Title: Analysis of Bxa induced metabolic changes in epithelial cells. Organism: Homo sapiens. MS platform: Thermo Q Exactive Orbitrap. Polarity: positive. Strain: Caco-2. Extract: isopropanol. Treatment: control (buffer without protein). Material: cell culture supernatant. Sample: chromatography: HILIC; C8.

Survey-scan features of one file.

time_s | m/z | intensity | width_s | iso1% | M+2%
409 | 564.359 | 2.4e4 | 6 | - | -
409 | 268.009 | 1.8e4 | 4 | - | -
409 | 704.523 | 1.8e4 | 3 | 56 | -
410 | 128.131 | 1.1e5 | 1 | - | -
410 | 167.084 | 3.5e4 | 6 | - | -
410 | 534.192 | 3.3e4 | 5 | - | -
410 | 556.173 | 2.9e4 | 5 | - | -
410 | 146.117 | 2.6e4 | 4 | - | -
411 | 652.160 | 3.7e4 | 5 | 37 | -
411 | 642.131 | 2.5e4 | 5 | - | -
411 | 571.138 | 2.1e4 | 4 | 35 | -
411 | 465.099 | 1.9e5 | 5 | 20 | -
411 | 771.233 | 9.1e4 | 4 | 35 | 10
411 | 578.155 | 3.0e4 | 5 | 34 | -
411 | 677.703 | 2.8e4 | 3 | 115 | -
411 | 692.559 | 2.0e4 | 3 | 44 | -
411 | 562.190 | 6.0e4 | 4 | 28 | -
411 | 371.327 | 2.9e4 | 3 | 26 | -
411 | 369.113 | 2.0e4 | 5 | 35 | -
411 | 221.092 | 1.9e4 | 3 | - | -
411 | 173.453 | 1.8e4 | 4 | - | -
412 | 107.049 | 8.6e4 | 3 | - | -
412 | 229.097 | 5.1e4 | 3 | 15 | -
412 | 365.106 | 4.7e4 | 4 | - | -
412 | 148.076 | 2.2e4 | 3 | - | -
412 | 568.199 | 2.2e4 | 3 | 30 | -
412 | 166.753 | 2.1e4 | 3 | - | -
412 | 165.423 | 2.1e4 | 3 | - | -
412 | 227.079 | 1.9e4 | 4 | - | -
412 | 681.728 | 1.8e4 | 2 | 70 | -
412 | 127.125 | 1.5e5 | 3 | 9 | -
412 | 592.222 | 6.9e4 | 3 | 23 | -
412 | 320.207 | 3.6e4 | 4 | 14 | -
412 | 776.580 | 2.6e4 | 4 | 56 | 20
412 | 196.118 | 2.2e4 | 3 | - | -
412 | 109.092 | 1.8e4 | 3 | - | -
412 | 93.070 | 1.8e4 | 3 | - | -
412 | 405.162 | 8.9e4 | 4 | 21 | -
412 | 779.283 | 2.4e4 | 3 | 50 | -
412 | 455.070 | 1.8e4 | 5 | - | -
